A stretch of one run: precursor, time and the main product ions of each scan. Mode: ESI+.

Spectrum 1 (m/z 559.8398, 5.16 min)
mz,intensity
556.8353,100
557.3370,77
557.8373,48
559.8430,35
196.1320,17
186.1115,15
558.3359,15
472.2802,13
450.8109,11
472.7772,9
316.1807,6
158.1151,6
352.2117,6
451.3062,6
351.7125,6
289.1802,6
339.1992,6
401.7440,5
139.0797,5
168.1028,5
471.7841,5
197.1336,4
451.8402,4
302.6784,4
159.1189,4
352.7080,4
478.3210,4
402.2363,4
506.8117,4
211.1455,4
267.1708,4
421.7714,4
242.1399,4
353.2132,4
401.2588,4
366.2114,3

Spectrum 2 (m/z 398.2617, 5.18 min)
mz,intensity
186.1117,100
398.2630,80
383.3302,65
159.1167,47
158.1175,36
131.0854,24
147.1135,24
173.1318,20
175.1455,20
187.1163,20
107.0838,19
241.1967,17
285.1788,17
133.1020,17
185.1294,16
171.1194,15
91.0530,14
213.1596,14
145.1023,14
199.1467,13
253.1907,13
135.1176,13
105.0708,12
119.0823,12
161.1294,12
93.0681,12
201.1637,12
237.2180,11
183.1184,10
197.1305,10
95.0847,9
160.1215,9
205.1581,9
123.1169,9
255.2103,8
211.1445,8

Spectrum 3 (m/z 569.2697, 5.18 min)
mz,intensity
569.2761,100
509.2520,25
566.8496,20
510.2617,13
481.7662,12
482.7644,11
567.2643,11
483.2590,10
549.2534,10
484.2638,10
566.3078,9
422.2617,8
438.2497,8
158.1156,8
482.2638,8
541.2844,8
480.2180,8
542.2858,8
507.2367,7
421.1981,7
435.2220,7
538.2686,7
550.2548,7
567.1868,6
186.1091,6
552.2673,6
554.3741,6
469.2642,6
471.2571,6
323.8065,6
226.1213,6
405.2437,6
497.4870,6
346.1939,6
409.1993,6
567.3506,6

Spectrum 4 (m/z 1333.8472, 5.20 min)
mz,intensity
438.2957,100
535.3478,93
1333.8547,70
343.2238,55
567.3770,45
536.3499,41
795.5179,39
308.1962,34
311.1970,28
439.2992,27
459.3400,23
344.2242,21
864.5594,18
650.4012,17
796.5186,15
509.3334,14
309.1905,14
470.3236,14
541.3612,12
569.3743,11
215.1738,11
542.3612,10
312.1945,10
390.2432,10
682.4221,9
537.3519,9
749.4844,8
827.5491,8
586.3832,8
98.0919,8
410.3044,8
294.1851,7
510.3022,6
568.3781,6
585.3901,6
453.3019,6

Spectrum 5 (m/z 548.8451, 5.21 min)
mz,intensity
186.1134,100
464.2981,80
412.2802,60
464.7976,47
398.2654,45
158.1155,42
548.8505,23
465.2951,20
399.2702,18
413.2836,17
533.3287,17
159.1241,16
187.1137,15
318.2286,14
511.3415,14
409.2772,14
183.1501,10
395.2594,10
338.2418,10
534.3271,10
299.1981,9
407.7522,9
283.2020,9
281.1756,9
196.1357,8
211.1453,8
188.1168,8
406.7635,8
545.3539,8
523.3748,8
405.2644,7
241.1923,7
282.1772,7
285.1824,7
394.2557,7
227.1844,7

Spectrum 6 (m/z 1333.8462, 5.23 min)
mz,intensity
438.2958,100
535.3464,66
439.2983,54
343.2227,50
567.3757,49
1333.8550,46
795.5163,26
509.3307,23
536.3581,21
568.3796,19
311.1989,15
308.1962,15
650.4157,15
100.1121,14
541.3566,13
537.3532,11
440.3049,10
293.1797,9
344.2237,9
777.5068,9
309.1975,8
312.1987,7
470.3168,7
294.1965,7
796.5276,7
682.4505,6
651.4225,6
243.1669,6
295.2037,6
535.4274,6
795.5997,5
779.5090,5
828.5608,5
156.1351,5
555.3205,5
576.3007,5

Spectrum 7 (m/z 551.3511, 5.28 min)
mz,intensity
186.1117,100
412.2795,87
464.3014,59
551.3558,58
464.7999,47
398.2668,40
158.1173,35
505.3344,28
549.3460,27
338.2447,26
549.8362,25
413.2856,22
465.2973,22
156.1000,21
349.2533,20
522.3681,18
426.3038,18
381.2912,16
114.0885,15
137.0934,15
506.3353,15
227.1798,15
399.2640,14
358.2254,14
534.3195,13
281.1908,13
394.2739,13
211.1476,13
502.3459,12
242.1491,11
407.2560,11
187.1137,10
195.1352,10
248.1635,10
358.7219,10
221.1584,10

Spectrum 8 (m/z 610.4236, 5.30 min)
mz,intensity
610.4282,100
608.4130,20
452.3148,5
453.3221,5
580.4186,4
420.2856,4
171.1152,3
137.0949,3
578.4006,3
197.1353,2
485.3344,2
484.3502,2
548.3962,2
335.2656,2
216.1471,2
280.1810,2
184.0957,2
148.1218,2
516.3613,2
155.1056,2
138.1324,2
383.3268,2
248.1652,2
454.3187,2
582.4463,2
173.1345,2
188.1193,2
203.1431,2
571.2037,2
579.4055,2
143.0871,2
187.1077,2
314.6921,2
274.1789,2
517.3625,2
299.2292,2

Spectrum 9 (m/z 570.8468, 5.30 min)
mz,intensity
569.2755,100
570.8480,58
567.8270,17
568.8332,16
343.7194,12
465.2778,9
465.3229,9
568.3228,8
173.1275,8
346.2110,8
484.7674,8
568.2572,8
509.2570,8
428.2857,8
550.2523,7
412.2740,7
186.1137,7
187.1187,7
168.1044,7
510.2491,7
242.1365,6
181.1259,6
380.2452,6
405.2683,6
436.7554,6
415.7269,6
552.2723,6
138.1020,6
320.2520,5
567.2706,5
245.1466,5
158.1226,5
401.3408,5
423.2750,5
547.2797,5
442.2477,5

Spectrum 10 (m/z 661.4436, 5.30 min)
mz,intensity
661.4481,100
506.3387,29
309.1807,24
100.1100,21
506.8392,20
459.3183,15
311.2004,13
614.4658,11
132.0999,11
268.1747,11
156.1037,9
407.2698,9
612.4622,9
504.3440,9
433.7709,9
443.2563,8
377.2255,8
175.1509,8
438.2952,8
541.3728,8
391.7559,7
198.1096,7
308.1953,7
184.1551,7
170.1157,7
137.0940,7
397.2509,7
629.4262,7
562.2176,6
309.2213,6
467.3157,6
458.9431,6
513.3475,6
554.3651,6
274.1838,6
297.1940,6

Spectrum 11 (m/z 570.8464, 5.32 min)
mz,intensity
569.2757,100
570.8503,69
567.8297,13
568.8348,12
394.2399,11
410.2029,9
567.3533,9
296.1819,8
567.3164,8
353.2215,7
383.3246,7
168.1043,6
557.3811,6
281.1823,6
492.2053,6
186.1132,6
487.7941,6
401.3423,6
541.3787,6
509.2463,5
555.3007,5
568.3236,5
111.0933,5
457.9605,5
484.2557,5
394.7422,5
486.3056,5
296.1513,5
346.7027,5
353.7135,5
330.2181,5
439.2542,5
458.7823,4
383.2578,4
267.1625,4
330.7075,4

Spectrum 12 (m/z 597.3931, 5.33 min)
mz,intensity
597.3968,100
565.2445,37
566.2462,20
441.2779,15
523.2227,12
594.3035,10
509.2512,10
538.2573,9
567.2493,8
539.2604,7
438.2544,7
416.1855,7
106.0680,7
384.3431,7
594.3990,7
95.0841,7
575.8093,6
137.1176,6
383.3247,6
158.1198,6
311.1250,6
326.6979,6
499.5304,6
576.3162,6
455.3057,6
457.9318,6
137.0966,5
175.0576,5
458.3187,5
449.2664,5
331.1717,5
213.1116,4
387.1809,4
311.2007,4
425.2742,4
507.2002,4

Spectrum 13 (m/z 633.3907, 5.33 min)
mz,intensity
100.1119,100
585.8701,91
586.3778,50
633.3929,45
578.8669,40
548.8645,34
539.3456,26
308.1974,23
184.0951,22
579.8656,22
497.3337,22
614.3881,21
199.1423,21
562.8494,21
540.3514,20
541.8502,20
630.8928,20
621.8854,19
183.1464,18
270.1779,18
615.3972,18
621.3914,16
137.0919,16
433.7803,16
440.7937,16
150.0899,16
438.2957,16
579.3681,15
146.1159,15
426.7766,15
427.2808,15
297.1799,14
311.1958,14
209.0888,14
268.1862,13
189.1300,13

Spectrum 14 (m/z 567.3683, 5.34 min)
mz,intensity
564.3441,100
186.1128,71
563.8453,66
481.2694,57
564.8469,52
482.2697,49
480.2697,45
565.8304,35
481.7717,32
565.3311,30
330.2064,27
480.7677,27
140.1077,26
509.2553,24
296.1794,22
482.7677,22
451.3185,21
316.6818,21
484.7534,20
523.2331,20
461.8077,19
168.0996,19
301.1441,19
468.2623,18
254.1536,18
462.3147,18
301.1763,17
353.7194,17
481.3846,16
537.2427,16
321.2032,16
565.2417,16
213.0903,16
387.7213,15
441.2406,15
289.6807,15

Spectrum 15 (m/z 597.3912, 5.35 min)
mz,intensity
597.3979,100
565.2442,78
566.2464,31
402.3373,20
324.1078,13
441.2780,11
449.2007,11
425.2842,10
567.2572,10
383.2436,10
421.2095,9
464.2169,9
227.1218,9
501.2613,8
523.2322,8
417.2372,8
432.1785,8
443.2400,8
175.0616,8
455.2494,8
477.1964,8
152.1158,8
237.1052,8
354.2413,7
210.0731,7
316.1654,7
383.3285,6
594.4113,6
358.1725,6
273.1855,5
433.2121,5
477.2575,5
478.1927,5
547.2652,5
145.1011,5
551.2089,5

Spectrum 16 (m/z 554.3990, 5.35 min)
mz,intensity
186.1120,100
412.2811,79
196.1324,45
450.8104,44
413.2858,41
302.1826,39
351.7136,35
158.1175,35
401.7447,24
338.2455,21
409.2818,20
472.2813,19
296.1967,18
352.2086,18
197.1325,17
426.2961,16
472.7874,16
400.2563,15
267.1726,15
128.1078,14
156.1005,13
317.2245,13
187.1155,12
211.1390,12
394.2679,12
411.2283,12
402.2430,12
168.1023,11
519.3088,11
309.1898,11
522.3635,11
137.0948,10
458.3290,10
339.7088,10
195.1120,10
248.1664,10

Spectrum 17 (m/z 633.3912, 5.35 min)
mz,intensity
585.8716,100
586.3774,56
100.1123,40
633.3935,35
578.8649,32
539.3412,27
198.1110,27
549.3710,22
311.1985,21
426.7754,21
586.8788,20
376.2246,20
614.3865,19
268.1780,19
541.8514,19
325.7116,18
567.3752,18
156.0998,18
579.3639,17
441.2993,17
621.3972,17
326.2058,16
628.3896,15
184.0945,15
630.4017,15
270.1781,15
433.7849,15
311.6867,14
343.2262,14
211.1448,14
199.1426,14
473.3142,14
183.1468,13
128.1071,13
284.1877,13
535.3493,13

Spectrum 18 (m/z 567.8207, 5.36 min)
mz,intensity
565.8254,100
567.8276,94
564.3450,71
186.1124,58
480.7632,54
483.2791,48
566.3162,46
482.2686,45
481.2705,45
158.1189,44
481.7624,41
565.3300,41
564.8348,39
398.2627,36
464.8130,34
361.1942,32
380.2368,31
565.2426,30
464.3135,29
510.2630,29
394.2346,29
196.1347,29
375.6870,27
416.2651,27
187.1089,26
412.2685,26
380.7397,26
480.2714,24
540.2726,24
167.1157,23
549.2548,23
430.2394,23
388.7314,21
396.7363,20
509.2517,20

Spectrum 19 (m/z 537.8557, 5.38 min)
mz,intensity
398.2650,100
186.1126,81
399.2670,24
508.3465,22
296.1963,21
158.1169,20
282.1795,18
395.2621,16
187.1150,15
211.1443,13
298.2119,11
183.1138,10
114.0548,8
183.1493,7
142.0856,7
213.1562,7
114.0902,6
285.1827,6
297.2000,6
267.1701,6
509.3511,5
311.2212,4
396.2722,4
326.2420,4
400.2693,3
170.1155,3
227.1718,3
286.1808,3
293.1863,3
168.1001,3
283.1876,3
199.1522,3
212.1480,2
155.1168,2
311.7250,2
409.2815,2

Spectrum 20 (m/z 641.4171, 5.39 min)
mz,intensity
641.4226,100
100.1112,36
592.8789,24
593.3817,22
628.3990,18
586.8754,15
628.8983,14
308.1966,12
343.2227,12
576.8638,11
441.2901,11
183.1467,10
184.0960,10
325.7089,9
326.2151,9
440.7923,9
268.1775,9
311.1934,9
555.8702,9
216.1220,9
438.2979,9
156.0991,9
593.8757,8
637.9039,8
629.3991,8
567.3745,8
535.3478,7
586.3701,7
376.2278,6
556.3723,6
198.1089,6
536.3515,6
146.1170,6
209.0911,6
638.4104,6
312.1972,5

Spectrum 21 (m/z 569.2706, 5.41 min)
mz,intensity
569.2755,100
509.2539,12
510.2570,9
541.2775,9
481.2216,8
538.2548,6
186.1106,6
481.2618,4
511.2613,4
508.2518,4
409.2351,4
158.1171,3
551.2645,3
567.3488,3
365.7281,3
481.7751,3
566.8410,3
296.1750,3
242.1426,3
482.2625,3
552.2640,3
423.2184,3
469.2611,3
482.2217,3
435.2164,2
410.1966,2
330.2108,2
168.1027,2
461.8043,2
451.2486,2
422.1993,2
542.2877,2
524.2436,2
539.2626,2
380.2512,2
421.2017,2

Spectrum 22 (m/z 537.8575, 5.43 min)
mz,intensity
398.2657,100
186.1124,90
296.1961,23
399.2691,23
395.2630,18
183.1125,18
508.3500,14
211.1443,13
158.1172,12
183.1480,11
142.0854,9
282.1811,9
298.2120,9
114.0917,9
509.3526,9
114.0548,9
285.1800,8
187.1145,7
311.2218,7
267.1694,6
400.2748,5
170.1174,5
213.1608,5
212.1493,4
193.1326,4
227.1731,4
268.1730,3
155.1156,3
299.2087,3
297.1959,3
157.1349,3
195.1492,3
286.1844,3
510.3650,2
394.2814,2
326.2428,2

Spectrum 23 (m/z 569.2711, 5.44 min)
mz,intensity
569.2764,100
509.2547,16
481.2601,8
541.2789,7
510.2578,6
538.2582,6
481.2219,5
469.2559,5
186.1114,5
365.7321,4
330.2113,4
423.2172,4
523.2737,4
511.2615,3
542.2848,3
421.2008,3
482.2299,2
551.2638,2
410.2379,2
409.2389,2
435.2164,2
540.2361,2
168.0984,2
187.1135,2
495.2424,2
508.2448,2
437.2196,2
96.0796,2
422.2049,2
567.3486,2
438.2549,2
482.2624,2
465.2614,2
552.2692,2
482.7704,2
158.1164,2

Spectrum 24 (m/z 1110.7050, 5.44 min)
mz,intensity
1110.7142,100
563.3824,8
578.3853,8
398.2693,7
412.2785,6
570.8503,6
283.2000,5
676.4764,5
557.3366,5
1089.7474,4
413.2859,4
556.8331,4
186.1116,3
284.2042,3
472.2870,3
900.6064,3
338.2430,3
450.2947,3
919.6515,3
1105.7397,3
168.1004,3
564.3745,3
581.3975,2
1074.7467,2
346.2057,2
651.4167,2
610.3104,2
472.7446,2
571.9079,2
616.4427,2
227.1756,2
1091.7339,2
691.4879,2
603.3297,2
1108.6683,2
422.2984,2

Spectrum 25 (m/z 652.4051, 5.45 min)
mz,intensity
100.1112,100
648.8956,74
644.4099,64
649.4041,58
343.2250,44
592.8834,42
268.1858,36
441.2862,33
137.0989,31
649.8956,31
308.2003,27
593.3846,27
197.1602,26
645.4151,26
199.1413,24
225.1594,23
508.8056,23
643.9125,23
652.4138,23
365.1760,23
469.2419,23
513.3342,23
535.3464,23
77.9929,22
101.1179,22
284.1856,22
440.7854,22
636.3987,22
167.0917,21
181.1195,21
459.2718,21
534.1600,21
165.1257,20
171.1705,20
489.3212,20
573.6881,20

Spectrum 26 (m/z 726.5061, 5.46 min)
mz,intensity
726.5114,100
724.4962,43
694.4779,4
137.0948,3
692.4757,2
195.1452,2
398.2731,2
497.3337,2
696.4967,2
581.2438,2
693.4694,2
695.4840,2
582.3376,2
232.1001,2
363.1757,2
570.8808,2
632.4488,2
495.9585,2
535.2750,2
680.2874,1
377.2148,1
721.8167,1
371.7309,1
655.4385,1
587.3319,1
373.2256,1
595.3990,1
571.3924,1
685.1887,1
196.1727,1
681.4448,1
590.2870,1
396.2582,1
629.4526,1
201.1559,1
724.4058,1

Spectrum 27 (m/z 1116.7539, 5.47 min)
mz,intensity
1112.6697,100
412.2794,90
1113.6686,87
563.3796,73
1116.7616,67
1114.6683,42
168.1016,37
1111.7102,36
283.2008,33
413.2826,25
450.2978,25
564.3833,24
1102.7521,21
578.3891,21
1104.7612,21
186.1114,20
677.4594,19
451.3283,17
227.1761,16
579.3958,15
284.2076,15
676.4625,14
441.3055,14
749.5153,14
338.2452,13
691.4741,13
525.3655,12
242.1371,11
674.4509,11
1103.7550,11
324.2293,10
396.2831,10
451.3007,10
750.5150,10
565.3867,10
901.6179,9

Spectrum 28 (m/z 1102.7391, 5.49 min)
mz,intensity
412.2812,100
578.3914,28
186.1129,24
413.2838,23
1098.7078,20
749.5165,16
1102.7462,14
1097.6965,12
1099.7117,12
750.5215,11
691.4737,10
579.3939,9
299.1961,8
525.3636,7
414.2851,4
156.1035,4
933.6401,4
692.4791,4
580.3976,4
409.2796,4
693.4738,3
398.2664,3
1100.7156,3
338.2443,3
225.1597,3
1088.7181,3
296.1969,3
751.5206,2
564.3664,2
820.5620,2
227.1746,2
187.1141,2
557.3753,2
1089.7499,2
522.3658,2
211.1482,2

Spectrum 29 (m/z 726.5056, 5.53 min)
mz,intensity
726.5107,100
724.4955,53
692.4711,5
693.4724,3
694.4822,3
695.4796,2
131.0842,2
332.2239,2
515.3420,2
698.4855,2
359.2439,2
598.7394,2
146.9813,2
696.5016,2
163.1074,2
695.3995,2
564.8748,2
631.4121,2
574.8489,2
253.1764,2
536.3635,1
132.0850,1
187.1138,1
192.1392,1
337.2039,1
545.3589,1
227.1565,1
434.2885,1
557.3625,1
358.2356,1
655.4427,1
571.3583,1
300.1902,1
356.7265,1
222.1451,1
169.1167,1

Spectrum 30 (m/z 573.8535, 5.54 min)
mz,intensity
570.8519,100
571.3533,81
571.8505,35
573.8551,33
186.1111,23
572.3509,14
486.7992,10
158.1165,9
168.1021,9
380.2346,7
281.1870,7
421.7541,7
147.1171,7
521.8292,6
353.7188,6
394.2332,6
346.7042,6
570.3692,6
171.1458,5
346.2043,5
330.2079,5
344.2100,5
415.7555,5
414.2822,4
157.1247,4
379.2331,4
444.7833,4
295.1931,4
484.9552,4
507.2847,4
520.8224,4
349.2162,4
414.2556,3
159.1188,3
365.7239,3
422.7507,3

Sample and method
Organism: Cyanobacteria
Mass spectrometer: maXis
Preparation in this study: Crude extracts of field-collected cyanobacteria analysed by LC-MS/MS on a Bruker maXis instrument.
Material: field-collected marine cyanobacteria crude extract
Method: maXis LC-MS/MS
Project: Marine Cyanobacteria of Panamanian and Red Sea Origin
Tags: cyanobacteria
Accession: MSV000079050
